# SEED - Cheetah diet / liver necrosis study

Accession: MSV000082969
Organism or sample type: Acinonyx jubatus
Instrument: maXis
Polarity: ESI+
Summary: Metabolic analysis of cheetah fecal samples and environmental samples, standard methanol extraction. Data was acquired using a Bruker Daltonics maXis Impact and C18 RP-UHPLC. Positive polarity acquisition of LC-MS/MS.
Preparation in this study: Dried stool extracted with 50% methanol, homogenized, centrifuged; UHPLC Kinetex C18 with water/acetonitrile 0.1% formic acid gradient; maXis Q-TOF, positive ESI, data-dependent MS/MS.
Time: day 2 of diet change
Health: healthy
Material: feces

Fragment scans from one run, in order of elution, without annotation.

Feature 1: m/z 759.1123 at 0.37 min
121.065 38
138.092 14
622.029 100
623.032 17

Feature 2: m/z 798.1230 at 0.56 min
160.076 100
161.079 11
177.103 92
178.106 14
622.026 4

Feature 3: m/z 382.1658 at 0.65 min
84.960 7
138.023 4
156.034 8
174.045 7
184.029 95
185.031 7
202.039 100
203.042 8
220.050 34
283.096 15
301.108 5

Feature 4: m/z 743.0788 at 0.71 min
122.058 25
644.010 100
645.007 18

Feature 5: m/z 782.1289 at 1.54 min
144.081 100
145.084 20
161.108 23
622.029 20

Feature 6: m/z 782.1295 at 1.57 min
144.081 100
145.084 11
161.108 19
622.029 20

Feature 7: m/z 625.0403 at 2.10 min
477.991 5
540.006 13
622.029 100
623.032 17

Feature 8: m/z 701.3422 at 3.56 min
86.097 17
104.054 17
159.059 28
189.070 13
220.133 44
245.186 25
248.130 24
267.116 44
275.139 10
293.095 100
294.097 21
406.179 21
407.182 9
537.273 12

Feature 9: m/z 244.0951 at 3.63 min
118.066 4
130.066 8
145.077 18
157.066 4
170.072 25
172.087 91
173.092 15
198.066 100
199.070 12
200.083 12
216.076 44
217.082 6

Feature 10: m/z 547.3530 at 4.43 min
142.066 4
160.078 10
294.106 3
339.101 3
545.334 3
547.354 100

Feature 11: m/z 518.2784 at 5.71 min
395.227 21
413.237 77
414.236 18
428.215 7
431.247 100
432.251 38
449.257 88
450.265 25
464.238 13
465.253 10
467.266 65
468.273 23
477.250 8
495.261 15

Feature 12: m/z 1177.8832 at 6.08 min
339.269 6
357.280 100
358.283 26
375.290 18
376.293 5
785.592 14
786.595 7

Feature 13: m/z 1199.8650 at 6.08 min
413.267 41
414.270 12
415.282 100
416.286 26
433.293 13
807.574 18
808.577 8

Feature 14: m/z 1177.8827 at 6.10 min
339.269 6
355.265 6
357.280 100
358.283 30
359.287 4
373.275 11
375.290 15
376.293 4
783.576 5
785.589 9

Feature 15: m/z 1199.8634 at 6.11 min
413.267 100
414.271 31
415.282 43
416.284 11
433.293 5
807.562 4

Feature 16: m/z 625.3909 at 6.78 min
477.991 5
540.006 13
622.029 100
623.032 26
625.391 7

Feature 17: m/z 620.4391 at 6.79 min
289.944 8
331.953 8
351.960 8
373.970 7
393.972 19
413.979 13
415.976 14
455.991 19
457.983 8
475.994 21
477.989 33
540.006 100
541.012 7
558.017 28

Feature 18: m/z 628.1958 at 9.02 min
223.065 56
224.065 14
225.042 21
266.999 16
281.050 15
285.011 37
299.063 28
300.062 15
355.071 100
356.071 33
357.072 15
359.027 17
371.103 26
429.089 11

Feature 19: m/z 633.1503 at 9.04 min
73.049 2
223.065 8
225.062 5
283.053 3
285.008 3
299.062 3
301.063 3
355.072 8
356.072 6
357.070 13
358.069 3
361.031 3
373.098 3
633.150 100

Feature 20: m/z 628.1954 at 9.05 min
223.064 51
224.065 12
225.044 19
266.999 20
281.051 22
285.012 31
299.064 40
341.018 10
355.071 100
356.071 30
357.068 25
359.029 16
371.100 21
429.087 12

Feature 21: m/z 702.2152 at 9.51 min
149.045 14
223.065 41
225.043 13
281.051 14
285.012 24
299.064 36
341.018 21
355.071 100
356.070 40
357.067 21
359.029 32
360.030 13
371.102 26
429.089 27

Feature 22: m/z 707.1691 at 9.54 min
223.065 3
225.062 3
285.007 3
286.015 2
299.064 3
301.058 4
341.015 3
355.071 6
356.068 4
357.069 8
358.069 3
361.027 4
431.083 4
707.169 100

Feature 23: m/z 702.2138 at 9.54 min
223.064 36
281.053 26
285.009 26
299.063 37
301.060 16
341.020 23
355.071 100
356.073 32
357.070 19
359.028 40
360.030 14
371.101 22
429.095 24
430.090 20

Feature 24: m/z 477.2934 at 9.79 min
147.118 9
184.892 10
253.042 100
254.045 12
309.105 69
310.111 13
365.170 26
366.179 7
474.360 6
475.304 7

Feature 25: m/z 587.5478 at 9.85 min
585.469 4
587.549 100

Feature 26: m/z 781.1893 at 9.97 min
223.063 4
281.052 6
285.011 4
299.063 7
300.063 3
301.063 4
355.070 11
356.072 11
357.069 17
361.027 4
371.104 5
372.102 4
373.102 5
781.187 100

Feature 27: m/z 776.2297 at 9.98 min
223.065 35
281.052 17
285.010 23
297.084 11
299.062 36
300.063 13
341.020 15
355.071 100
356.071 44
357.069 19
359.030 32
371.101 35
372.101 15
429.087 21

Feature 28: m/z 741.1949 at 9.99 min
147.066 20
149.046 43
167.056 23
225.044 26
239.095 31
281.052 35
299.062 100
300.061 24
341.019 23
344.980 18
355.070 24
359.030 36
360.028 19
415.035 30

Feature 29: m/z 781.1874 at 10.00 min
223.064 9
285.009 4
299.062 8
300.066 8
301.059 7
342.020 4
355.071 17
356.070 12
357.069 16
358.066 5
371.102 5
373.100 4
431.087 5
781.188 100

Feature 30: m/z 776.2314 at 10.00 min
223.065 26
281.052 15
285.011 20
299.064 42
300.062 18
341.020 15
355.070 100
356.072 44
357.069 15
359.030 36
371.100 27
372.103 18
429.088 22
430.088 12

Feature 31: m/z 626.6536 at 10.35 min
190.902 8
311.947 6
355.063 7
457.010 4
476.995 6
478.997 8
479.972 5
539.999 5
541.011 10
542.015 6
559.018 14
623.033 100
624.036 55
625.046 9

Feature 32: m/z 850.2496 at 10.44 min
223.064 20
281.054 15
285.012 18
299.064 31
341.018 12
355.071 100
356.072 30
357.069 20
359.029 25
360.033 10
371.103 32
372.103 11
429.089 20
430.091 12

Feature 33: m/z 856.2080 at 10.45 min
285.014 9
299.064 8
301.063 8
343.014 7
355.070 24
356.073 31
357.070 31
358.070 22
359.030 11
361.028 8
372.103 9
373.100 13
431.090 9
856.207 100

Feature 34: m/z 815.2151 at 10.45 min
149.046 20
221.085 31
225.043 23
239.096 40
281.054 39
285.012 27
299.064 63
300.062 24
341.015 18
355.072 100
356.069 43
357.067 20
359.031 27
415.039 27

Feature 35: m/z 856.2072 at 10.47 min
190.901 23
223.062 12
225.043 14
285.007 17
286.012 14
341.018 18
355.066 31
356.073 47
357.065 39
358.068 21
360.034 17
372.103 21
373.100 23
856.211 100

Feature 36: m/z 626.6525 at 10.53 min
189.012 4
190.901 11
299.059 4
393.972 5
415.973 5
479.000 7
541.006 9
542.013 13
559.027 6
622.033 5
623.032 100
624.034 88
625.044 7

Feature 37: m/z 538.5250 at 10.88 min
252.270 14
264.269 100
265.271 18
266.271 5
281.294 14
282.280 63
283.283 17
299.308 16
318.789 6
336.805 8
363.793 10
381.805 9
408.789 9
426.801 8

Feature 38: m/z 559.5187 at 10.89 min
557.497 12
559.515 100

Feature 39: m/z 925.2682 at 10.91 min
223.065 19
285.010 12
299.065 28
300.062 13
355.070 100
356.071 35
357.070 18
359.030 25
371.102 42
372.104 12
429.087 35
430.089 16
445.122 12
922.013 12

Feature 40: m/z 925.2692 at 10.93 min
223.064 14
281.053 14
285.012 13
299.063 31
341.019 19
355.071 100
356.075 41
357.067 18
359.030 29
371.101 41
372.102 14
429.090 32
430.090 13
445.120 16

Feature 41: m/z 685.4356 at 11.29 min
685.275 1
685.437 100

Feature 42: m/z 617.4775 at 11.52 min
455.983 6
476.002 5
540.005 22
558.026 4
559.518 100
560.521 27
561.517 9
615.583 20

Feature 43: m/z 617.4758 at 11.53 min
393.969 5
477.991 7
540.009 20
558.011 5
559.519 100
560.523 32
561.524 7
615.588 13

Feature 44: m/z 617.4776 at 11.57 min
415.974 4
540.003 11
559.519 100
560.519 29
561.520 8
615.580 11
617.473 4

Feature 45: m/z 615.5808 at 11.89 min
559.518 3
615.581 100

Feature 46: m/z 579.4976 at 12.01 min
80.949 5
206.893 4
216.923 10
218.918 4
576.399 4
579.495 100

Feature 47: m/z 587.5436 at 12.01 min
80.950 5
216.923 8
226.951 7
310.314 5
587.549 100
